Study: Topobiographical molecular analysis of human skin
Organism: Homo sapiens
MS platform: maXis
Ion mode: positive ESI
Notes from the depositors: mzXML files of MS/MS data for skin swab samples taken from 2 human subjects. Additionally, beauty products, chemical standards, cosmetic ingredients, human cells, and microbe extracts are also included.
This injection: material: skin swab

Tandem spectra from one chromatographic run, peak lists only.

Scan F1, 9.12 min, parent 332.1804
```
(105.034, 234)
(149.060, 999)
(150.063, 159)
(269.878, 46)
```

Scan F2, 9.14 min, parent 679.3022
```
(327.079, 32)
(335.175, 20)
(337.105, 512)
(338.108, 53)
(365.136, 999)
(366.140, 186)
(367.145, 40)
(383.141, 24)
(663.458, 29)
```

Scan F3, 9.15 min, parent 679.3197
```
(327.080, 24)
(337.105, 617)
(338.104, 122)
(339.109, 41)
(365.136, 999)
(366.139, 251)
(367.143, 32)
(663.449, 32)
```

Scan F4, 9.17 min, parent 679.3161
```
(283.267, 23)
(337.105, 503)
(338.108, 102)
(365.137, 999)
(366.139, 344)
(367.142, 35)
(383.146, 25)
(663.452, 38)
(676.624, 28)
```

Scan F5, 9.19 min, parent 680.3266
```
(337.104, 426)
(338.106, 90)
(339.109, 23)
(365.136, 999)
(366.139, 276)
(367.140, 65)
```

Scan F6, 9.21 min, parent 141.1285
```
(85.081, 71)
(98.074, 104)
(99.074, 78)
(112.087, 999)
(113.091, 186)
(116.969, 71)
(118.970, 71)
(133.974, 111)
```

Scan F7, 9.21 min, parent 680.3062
```
(330.239, 24)
(337.105, 531)
(338.108, 114)
(339.109, 40)
(365.136, 999)
(366.139, 258)
(367.142, 57)
(663.456, 28)
(664.462, 20)
```

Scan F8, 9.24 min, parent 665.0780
```
(144.075, 510)
(175.136, 673)
(230.994, 489)
(231.193, 652)
(241.107, 632)
(241.194, 551)
(243.183, 591)
(298.740, 510)
(321.123, 632)
(325.161, 571)
(325.197, 714)
(337.099, 999)
(337.213, 530)
(367.144, 693)
(387.273, 530)
(414.266, 612)
(415.355, 530)
(452.843, 530)
(551.333, 612)
(553.905, 612)
(576.583, 551)
(655.998, 897)
(656.499, 571)
(658.647, 612)
(662.527, 551)
(663.471, 775)
(663.517, 571)
(663.547, 571)
```

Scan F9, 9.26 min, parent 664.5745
```
(97.064, 242)
(99.080, 252)
(101.097, 303)
(115.074, 464)
(115.112, 605)
(117.091, 626)
(173.152, 938)
(174.150, 252)
(210.119, 252)
(231.192, 454)
(301.214, 282)
(328.259, 262)
(328.757, 282)
(337.100, 383)
(356.769, 242)
(367.263, 262)
(415.315, 252)
(429.293, 333)
(552.344, 273)
(570.427, 242)
(655.997, 999)
(656.318, 242)
(656.503, 928)
(657.008, 353)
(658.483, 545)
(659.489, 373)
```

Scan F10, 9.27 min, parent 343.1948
```
(105.033, 350)
(106.040, 52)
(162.846, 52)
(163.031, 55)
(163.075, 999)
(164.078, 173)
(177.112, 61)
(261.122, 61)
(309.211, 61)
(341.284, 91)
```

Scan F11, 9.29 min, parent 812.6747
```
(115.074, 64)
(115.110, 175)
(117.091, 111)
(118.095, 62)
(159.122, 59)
(173.153, 57)
(174.150, 72)
(175.136, 64)
(215.125, 72)
(232.198, 93)
(233.175, 82)
(238.954, 62)
(283.261, 95)
(295.269, 64)
(319.753, 70)
(365.133, 124)
(371.235, 70)
(387.280, 67)
(464.368, 59)
(500.333, 59)
(501.357, 64)
(503.402, 67)
(594.882, 62)
(670.492, 59)
(809.613, 474)
(810.115, 999)
(810.614, 417)
(811.112, 221)
```

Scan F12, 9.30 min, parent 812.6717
```
(115.075, 105)
(115.110, 196)
(117.090, 262)
(173.155, 219)
(175.131, 105)
(214.161, 80)
(231.197, 219)
(233.173, 114)
(243.943, 77)
(250.889, 74)
(283.266, 145)
(298.732, 71)
(342.274, 74)
(365.134, 583)
(366.143, 176)
(373.038, 74)
(385.794, 68)
(429.282, 85)
(469.331, 94)
(499.350, 105)
(501.341, 77)
(735.508, 77)
(780.481, 68)
(809.614, 697)
(810.120, 999)
(810.508, 68)
(810.612, 615)
(811.111, 279)
```

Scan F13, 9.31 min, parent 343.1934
```
(105.033, 530)
(106.038, 52)
(107.969, 55)
(163.076, 999)
(163.966, 63)
(164.078, 126)
(215.012, 55)
(307.273, 71)
(309.194, 52)
(328.212, 63)
(341.112, 60)
(341.263, 52)
```

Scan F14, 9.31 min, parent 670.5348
```
(115.112, 92)
(173.154, 74)
(174.156, 35)
(185.133, 61)
(214.161, 54)
(215.148, 39)
(231.194, 41)
(232.196, 45)
(255.154, 36)
(301.214, 51)
(366.137, 40)
(485.844, 32)
(486.350, 43)
(621.444, 37)
(658.971, 86)
(659.475, 54)
(666.988, 895)
(667.082, 43)
(667.489, 999)
(667.602, 39)
(667.826, 33)
(667.988, 466)
(668.495, 319)
(668.990, 80)
```

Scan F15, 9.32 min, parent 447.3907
```
(107.965, 55)
(113.108, 66)
(121.030, 55)
(123.046, 61)
(129.982, 58)
(130.989, 58)
(141.109, 61)
(149.023, 999)
(150.028, 130)
(167.034, 421)
(168.031, 61)
(192.947, 75)
(195.115, 50)
(261.109, 61)
(307.200, 58)
(310.197, 53)
(318.194, 69)
(337.096, 53)
(365.133, 271)
(366.144, 94)
(367.337, 42)
(402.075, 53)
(404.802, 61)
(405.357, 64)
(445.255, 80)
(445.330, 53)
```

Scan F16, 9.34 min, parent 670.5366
```
(173.154, 75)
(272.199, 33)
(429.278, 21)
(658.473, 29)
(658.974, 56)
(666.988, 712)
(667.491, 999)
(667.991, 326)
(668.492, 185)
(668.989, 35)
```

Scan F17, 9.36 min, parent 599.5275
```
(101.059, 75)
(105.070, 72)
(122.111, 75)
(129.068, 62)
(149.125, 62)
(164.989, 68)
(168.111, 62)
(207.046, 72)
(211.152, 62)
(219.213, 72)
(257.192, 72)
(277.188, 100)
(281.258, 68)
(295.186, 140)
(296.192, 128)
(299.258, 84)
(307.223, 68)
(309.281, 68)
(318.165, 72)
(319.234, 68)
(336.830, 65)
(365.137, 106)
(365.329, 84)
(366.145, 87)
(398.071, 72)
(411.119, 65)
(411.363, 999)
(412.363, 237)
```

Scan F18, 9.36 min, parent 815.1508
```
(115.112, 156)
(117.094, 85)
(118.093, 62)
(145.124, 60)
(173.152, 189)
(231.197, 85)
(255.238, 60)
(272.196, 51)
(272.708, 60)
(297.284, 49)
(315.225, 51)
(359.260, 65)
(365.141, 107)
(371.244, 67)
(372.236, 49)
(429.286, 85)
(475.943, 49)
(564.393, 56)
(617.432, 49)
(643.428, 62)
(811.113, 165)
(811.352, 58)
(811.620, 111)
(812.091, 865)
(812.398, 56)
(812.592, 999)
(813.097, 527)
(813.601, 229)
```

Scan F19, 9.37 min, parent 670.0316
```
(115.111, 56)
(117.095, 22)
(173.155, 65)
(185.134, 48)
(214.159, 39)
(231.198, 22)
(255.157, 26)
(272.197, 58)
(273.193, 29)
(289.236, 43)
(301.220, 34)
(353.075, 21)
(365.137, 39)
(371.233, 24)
(388.278, 26)
(445.316, 24)
(487.324, 28)
(503.363, 26)
(563.367, 25)
(658.477, 74)
(658.974, 43)
(659.473, 37)
(666.010, 46)
(666.507, 31)
(666.990, 999)
(667.490, 956)
(667.992, 564)
(668.491, 162)
```

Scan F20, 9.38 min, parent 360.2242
```
(105.034, 327)
(106.038, 36)
(163.076, 999)
(164.078, 110)
```

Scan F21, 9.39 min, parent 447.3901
```
(107.967, 40)
(121.028, 45)
(123.941, 27)
(141.114, 29)
(141.165, 57)
(144.077, 25)
(148.991, 33)
(149.024, 999)
(150.027, 115)
(151.023, 29)
(167.033, 353)
(168.035, 35)
(192.943, 47)
(202.093, 39)
(204.781, 27)
(242.911, 29)
(264.125, 33)
(277.923, 60)
(322.307, 25)
(334.979, 29)
(335.011, 40)
(337.120, 29)
(365.131, 247)
(366.140, 27)
(376.838, 25)
(405.355, 32)
(431.308, 25)
(445.771, 27)
```

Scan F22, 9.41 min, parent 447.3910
```
(93.031, 23)
(99.116, 21)
(121.030, 117)
(141.164, 68)
(144.079, 21)
(148.967, 21)
(149.024, 999)
(150.025, 92)
(151.027, 24)
(167.033, 389)
(168.037, 90)
(192.945, 25)
(211.097, 25)
(211.247, 21)
(277.919, 56)
(282.947, 30)
(289.178, 21)
(307.191, 34)
(311.053, 24)
(318.197, 23)
(338.112, 24)
(347.943, 21)
(350.183, 33)
(364.020, 22)
(365.134, 124)
(366.139, 38)
(399.230, 21)
(433.204, 30)
```

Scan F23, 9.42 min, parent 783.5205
```
(117.089, 38)
(138.096, 38)
(214.165, 53)
(237.221, 53)
(261.723, 51)
(298.290, 40)
(312.889, 40)
(337.103, 999)
(338.109, 376)
(339.115, 60)
(347.773, 45)
(351.207, 53)
(364.251, 41)
(365.143, 36)
(366.139, 38)
(401.864, 43)
(423.339, 38)
(445.301, 38)
(464.304, 40)
(464.835, 40)
(469.326, 56)
(470.306, 40)
(470.351, 73)
(491.311, 47)
(575.414, 40)
(669.968, 40)
(762.732, 45)
(781.635, 43)
```

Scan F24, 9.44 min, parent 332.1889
```
(105.033, 223)
(106.035, 32)
(107.967, 39)
(123.079, 36)
(129.990, 37)
(147.875, 42)
(149.059, 999)
(150.064, 122)
(198.976, 34)
(209.137, 32)
(261.177, 29)
(267.161, 42)
```

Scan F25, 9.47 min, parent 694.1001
```
(117.090, 712)
(173.155, 999)
(175.133, 264)
(214.158, 275)
(231.197, 264)
(233.171, 367)
(255.231, 654)
(261.103, 264)
(300.226, 264)
(309.279, 367)
(311.288, 287)
(323.289, 299)
(331.212, 275)
(337.105, 471)
(365.143, 299)
(381.110, 425)
(383.206, 264)
(445.319, 275)
(447.286, 299)
(545.844, 299)
(578.322, 344)
(621.410, 448)
(685.014, 723)
(688.496, 275)
(691.044, 287)
(691.990, 310)
(692.208, 321)
(692.511, 505)
```

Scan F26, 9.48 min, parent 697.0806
```
(109.104, 81)
(115.110, 205)
(173.155, 345)
(175.135, 78)
(187.108, 98)
(226.960, 88)
(230.194, 98)
(231.194, 124)
(233.176, 78)
(234.175, 111)
(258.188, 104)
(298.781, 107)
(337.101, 146)
(353.083, 176)
(366.145, 107)
(368.193, 85)
(381.109, 127)
(566.843, 81)
(685.014, 150)
(685.508, 104)
(686.015, 215)
(686.546, 85)
(693.529, 612)
(694.028, 999)
(694.533, 514)
(695.035, 143)
(695.534, 124)
(697.077, 85)
```

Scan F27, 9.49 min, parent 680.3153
```
(173.152, 22)
(337.105, 429)
(338.109, 114)
(339.116, 41)
(347.272, 24)
(365.136, 999)
(366.139, 211)
(367.142, 52)
(663.456, 22)
```

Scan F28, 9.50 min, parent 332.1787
```
(105.034, 332)
(106.040, 77)
(149.060, 999)
(150.065, 138)
(207.132, 48)
(233.108, 40)
(262.113, 36)
(267.161, 38)
(296.195, 38)
(298.210, 42)
(299.142, 38)
```

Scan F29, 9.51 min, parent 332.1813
```
(105.032, 315)
(106.036, 36)
(119.089, 47)
(129.985, 38)
(149.059, 999)
(150.062, 235)
(150.083, 49)
(151.066, 36)
(158.959, 38)
(240.250, 42)
(315.130, 73)
(330.254, 31)
```

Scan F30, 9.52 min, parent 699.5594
```
(115.110, 127)
(163.076, 69)
(173.158, 99)
(226.954, 63)
(231.193, 73)
(299.238, 42)
(309.283, 116)
(311.214, 45)
(360.182, 52)
(365.139, 52)
(369.257, 52)
(679.479, 42)
(688.503, 40)
(696.010, 799)
(696.443, 64)
(696.511, 999)
(697.011, 694)
(697.515, 223)
(698.015, 184)
```
